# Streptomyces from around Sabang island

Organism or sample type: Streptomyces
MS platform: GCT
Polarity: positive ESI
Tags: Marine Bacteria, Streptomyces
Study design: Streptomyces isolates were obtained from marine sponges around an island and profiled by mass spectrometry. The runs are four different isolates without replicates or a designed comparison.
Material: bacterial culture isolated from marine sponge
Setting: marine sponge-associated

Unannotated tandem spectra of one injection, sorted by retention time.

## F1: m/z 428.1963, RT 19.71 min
(126.131, 7)
(330.130, 7)
(382.125, 8)
(383.160, 6)
(385.133, 8)
(395.169, 8)
(409.130, 10)
(412.307, 8)
(426.200, 12)
(428.201, 100)

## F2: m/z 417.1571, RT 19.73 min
(105.068, 5)
(120.044, 7)
(261.044, 19)
(262.041, 3)
(279.053, 10)
(339.057, 7)
(399.156, 7)
(415.186, 27)
(415.333, 8)
(417.162, 100)

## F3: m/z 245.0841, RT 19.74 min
(91.047, 15)
(95.082, 13)
(103.053, 61)
(105.064, 100)
(106.071, 35)
(107.080, 20)
(121.076, 13)
(122.088, 22)
(123.095, 21)
(128.051, 20)

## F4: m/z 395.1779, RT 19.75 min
(108.043, 11)
(120.042, 9)
(126.053, 9)
(132.043, 10)
(136.038, 100)
(154.052, 7)
(279.094, 12)
(335.158, 9)
(377.169, 30)
(393.198, 36)

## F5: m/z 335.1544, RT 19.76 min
(105.067, 13)
(120.043, 68)
(130.038, 22)
(131.058, 25)
(132.043, 43)
(147.055, 100)
(148.054, 19)
(249.085, 37)
(319.162, 16)
(333.159, 18)

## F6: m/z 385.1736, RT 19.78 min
(105.065, 16)
(136.973, 32)
(154.984, 25)
(172.998, 24)
(266.980, 9)
(308.974, 100)
(309.970, 8)
(326.983, 28)
(370.196, 8)
(383.136, 12)

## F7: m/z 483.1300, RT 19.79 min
(105.063, 49)
(120.037, 100)
(121.052, 24)
(260.124, 25)
(261.138, 31)
(277.124, 31)
(334.162, 23)
(422.219, 35)
(463.212, 39)
(481.266, 57)

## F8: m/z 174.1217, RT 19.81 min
(89.024, 40)
(96.043, 100)
(102.040, 33)
(105.049, 28)
(119.079, 31)
(121.019, 38)
(126.034, 28)
(129.042, 61)
(132.090, 60)
(136.113, 33)

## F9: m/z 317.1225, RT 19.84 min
(93.061, 11)
(105.064, 16)
(120.042, 25)
(121.059, 12)
(255.088, 13)
(298.093, 11)
(299.172, 15)
(315.079, 31)
(315.176, 17)
(317.126, 100)

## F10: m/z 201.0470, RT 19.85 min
(103.051, 56)
(115.053, 53)
(116.049, 24)
(128.042, 13)
(129.052, 23)
(130.064, 100)
(131.066, 10)
(140.045, 11)
(141.059, 16)
(155.060, 11)

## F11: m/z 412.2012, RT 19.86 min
(112.108, 26)
(115.051, 9)
(146.051, 5)
(277.140, 36)
(281.038, 6)
(311.053, 9)
(351.100, 13)
(352.103, 8)
(410.335, 13)
(412.206, 100)

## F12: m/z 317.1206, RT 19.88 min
(91.047, 40)
(105.071, 28)
(116.043, 30)
(120.042, 100)
(137.089, 27)
(140.036, 27)
(162.971, 27)
(271.097, 64)
(300.107, 31)
(315.177, 63)

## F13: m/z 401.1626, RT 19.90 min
(98.092, 11)
(278.107, 3)
(317.117, 4)
(324.946, 4)
(357.140, 4)
(383.151, 13)
(385.212, 4)
(386.161, 3)
(398.338, 13)
(399.341, 100)

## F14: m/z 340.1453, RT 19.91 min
(103.052, 21)
(130.061, 25)
(153.140, 21)
(261.141, 25)
(263.130, 100)
(264.149, 24)
(322.088, 23)
(323.134, 38)
(324.146, 19)
(338.183, 30)

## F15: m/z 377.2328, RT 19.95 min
(91.046, 15)
(103.053, 22)
(117.066, 28)
(120.044, 100)
(121.069, 18)
(131.043, 35)
(298.133, 17)
(301.142, 34)
(345.220, 16)
(375.227, 67)

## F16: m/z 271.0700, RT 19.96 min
(91.050, 16)
(95.075, 12)
(105.044, 16)
(113.037, 13)
(115.054, 25)
(121.076, 15)
(128.047, 14)
(140.048, 81)
(141.055, 20)
(271.073, 100)

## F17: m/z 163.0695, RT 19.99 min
(91.048, 20)
(92.051, 3)
(103.052, 11)
(105.069, 37)
(106.071, 4)
(115.053, 57)
(116.055, 10)
(117.068, 100)
(118.070, 16)
(121.060, 4)

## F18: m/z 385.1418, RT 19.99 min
(105.065, 7)
(136.974, 20)
(154.991, 12)
(172.999, 13)
(266.982, 8)
(307.145, 6)
(308.974, 100)
(326.990, 14)
(357.138, 10)
(383.205, 14)

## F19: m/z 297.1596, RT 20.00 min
(91.050, 16)
(103.051, 53)
(104.062, 15)
(113.033, 15)
(115.051, 22)
(117.064, 17)
(120.079, 100)
(121.079, 18)
(267.145, 20)
(295.153, 20)

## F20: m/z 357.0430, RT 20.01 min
(105.061, 9)
(115.054, 9)
(152.987, 12)
(277.150, 10)
(279.035, 49)
(279.160, 14)
(297.047, 100)
(298.045, 15)
(315.053, 33)
(355.264, 27)

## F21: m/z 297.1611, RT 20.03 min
(103.051, 6)
(113.032, 2)
(115.049, 3)
(117.065, 7)
(120.079, 11)
(121.080, 3)
(130.067, 3)
(279.139, 2)
(295.165, 4)
(297.165, 100)

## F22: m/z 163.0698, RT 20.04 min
(89.033, 3)
(91.049, 18)
(103.050, 20)
(105.068, 45)
(106.068, 3)
(115.052, 63)
(116.058, 10)
(117.067, 100)
(118.072, 13)
(155.065, 3)

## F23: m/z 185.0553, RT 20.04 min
(97.013, 20)
(100.025, 16)
(107.038, 17)
(111.047, 47)
(113.040, 22)
(113.112, 17)
(123.052, 17)
(125.096, 18)
(126.036, 100)
(141.049, 22)

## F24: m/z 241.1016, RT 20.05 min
(103.050, 17)
(105.067, 100)
(115.053, 25)
(122.093, 24)
(140.047, 72)
(141.054, 14)
(167.062, 12)
(169.077, 7)
(211.086, 5)
(223.079, 4)

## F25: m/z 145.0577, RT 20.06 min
(98.006, 16)
(99.024, 17)
(101.014, 20)
(112.019, 100)
(113.027, 85)
(114.013, 37)
(115.043, 13)
(118.080, 14)
(119.126, 19)
(126.049, 21)

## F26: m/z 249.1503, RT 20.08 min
(91.047, 18)
(103.050, 11)
(105.067, 36)
(117.059, 10)
(118.069, 18)
(122.058, 13)
(122.139, 10)
(123.015, 14)
(123.076, 16)
(249.150, 100)

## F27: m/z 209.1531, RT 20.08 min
(91.048, 47)
(93.064, 39)
(95.077, 34)
(105.066, 27)
(107.081, 100)
(109.094, 30)
(121.089, 36)
(123.112, 38)
(131.082, 18)
(135.079, 18)

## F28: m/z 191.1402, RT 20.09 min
(91.049, 79)
(95.079, 49)
(103.053, 63)
(106.066, 40)
(107.080, 100)
(109.086, 29)
(115.046, 32)
(117.061, 48)
(121.065, 45)
(131.078, 85)

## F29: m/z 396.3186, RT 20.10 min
(98.091, 12)
(99.097, 1)
(105.069, 1)
(108.045, 1)
(126.053, 1)
(136.038, 4)
(378.313, 1)
(380.293, 1)
(394.308, 3)
(396.324, 100)

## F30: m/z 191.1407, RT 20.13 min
(91.048, 100)
(92.051, 27)
(93.061, 25)
(95.073, 32)
(103.051, 43)
(105.070, 75)
(107.082, 72)
(115.051, 82)
(117.065, 35)
(131.082, 40)
